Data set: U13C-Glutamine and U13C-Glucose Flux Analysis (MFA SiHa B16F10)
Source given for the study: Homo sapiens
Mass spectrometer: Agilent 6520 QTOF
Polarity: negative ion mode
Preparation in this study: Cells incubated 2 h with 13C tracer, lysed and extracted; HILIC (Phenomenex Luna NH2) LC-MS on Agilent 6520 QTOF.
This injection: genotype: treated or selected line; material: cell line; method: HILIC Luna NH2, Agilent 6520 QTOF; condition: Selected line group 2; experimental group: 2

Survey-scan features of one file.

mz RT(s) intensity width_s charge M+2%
458.830 1541 4.0e3 249 - -
276.883 1542 1.9e3 45 - -
716.760 1543 1.3e3 128 - -
176.928 1544 3.2e3 10 - -
253.020 1544 1.9e3 15 - -
491.801 1544 1.7e3 45 - -
614.783 1544 1.4e3 136 - -
760.772 1545 1.1e3 5 - -
137.936 1546 2.9e3 410 - -
174.059 1546 2.1e3 58 - -
392.850 1546 1.5e3 65 - -
560.806 1547 1.7e3 228 1 -
253.018 1547 1.6e3 8 - -
177.038 1547 1.3e3 9 - -
176.920 1548 2.8e3 15 - -
596.803 1548 2.3e3 26 - -
208.071 1548 1.1e3 19 - -
350.867 1549 1.6e3 7 - -
514.945 1549 1.2e3 104 - -
538.803 1549 1.2e3 34 - -
233.043 1550 1.9e3 22 - -
195.907 1551 2.3e3 31 - -
374.851 1551 1.8e3 13 - -
193.052 1552 1.2e3 13 - -
628.742 1553 1.1e3 7 - -
332.882 1554 1.8e3 28 1 -
516.805 1554 1.5e3 36 - -
553.818 1555 2.5e3 71 - -
537.806 1555 2.0e3 230 - -
270.884 1556 2.5e3 4 - -
314.877 1556 2.4e3 8 - -
196.910 1557 3.0e3 16 - -
176.978 1557 1.6e3 16 - -
614.785 1557 1.3e3 7 - -
413.858 1558 3.5e3 9 - -
276.930 1558 1.2e3 10 - -
330.899 1558 1.1e3 31 - -
195.911 1559 2.6e3 10 - -
168.963 1559 1.3e3 55 - -
350.859 1560 1.8e3 29 - -
516.798 1560 1.5e3 11 - -
492.804 1560 1.2e3 8 - -
270.881 1561 2.9e3 11 - -
630.792 1566 1.8e3 96 - -
176.924 1567 3.4e3 22 - -
195.033 1567 1.6e3 58 - -
275.108 1567 1.4e3 24 - -
195.906 1569 2.1e3 10 - -
593.779 1569 1.5e3 210 - -
270.883 1570 3.0e3 35 - -
332.885 1570 1.7e3 10 - -
596.807 1571 2.3e3 27 1 -
307.079 1571 1.2e3 24 - -
551.814 1572 1.7e3 59 - -
735.769 1572 1.4e3 204 - -
141.016 1572 1.2e3 22 - -
350.909 1573 1.2e3 20 - -
374.854 1574 1.7e3 66 - -
253.021 1575 2.0e3 43 - -
640.782 1575 1.4e3 64 - -
400.862 1576 1.5e3 169 - -
340.893 1576 1.1e3 56 - -
413.857 1577 3.7e3 7 - -
554.817 1577 2.1e3 229 - -
275.881 1577 1.9e3 100 - -
614.784 1578 1.4e3 44 - -
168.962 1578 1.2e3 17 - -
358.880 1579 2.5e3 263 - -
195.911 1579 2.2e3 5 - -
708.774 1579 1.4e3 124 - -
690.763 1580 1.2e3 76 - -
276.929 1580 1.2e3 12 - -
452.818 1580 1.2e3 11 - -
176.926 1581 3.4e3 17 - -
516.809 1581 1.6e3 18 - -
332.882 1582 1.8e3 36 - -
285.046 1582 1.6e3 11 - -
656.792 1583 3.8e3 236 - -
350.858 1583 1.9e3 8 - -
550.768 1584 2.1e3 215 - -
639.783 1584 2.0e3 225 - -
502.837 1584 1.7e3 227 - -
491.801 1584 1.6e3 62 - -
613.785 1584 1.5e3 222 - -
434.970 1584 1.2e3 85 - -
698.755 1584 1.1e3 32 - -
330.898 1584 1.1e3 11 - -
314.881 1586 2.3e3 29 - -
637.786 1587 1.7e3 226 - -
622.823 1587 1.3e3 42 - -
596.813 1588 2.3e3 8 - -
254.958 1588 1.8e3 50 - -
672.752 1588 1.6e3 162 - -
459.830 1588 1.4e3 76 - -
655.792 1589 1.9e3 222 - -
760.766 1589 1.6e3 59 - -
514.948 1589 1.3e3 62 - -
379.908 1590 1.5e3 87 - -
516.799 1590 1.4e3 6 - -
392.854 1590 1.1e3 12 - -
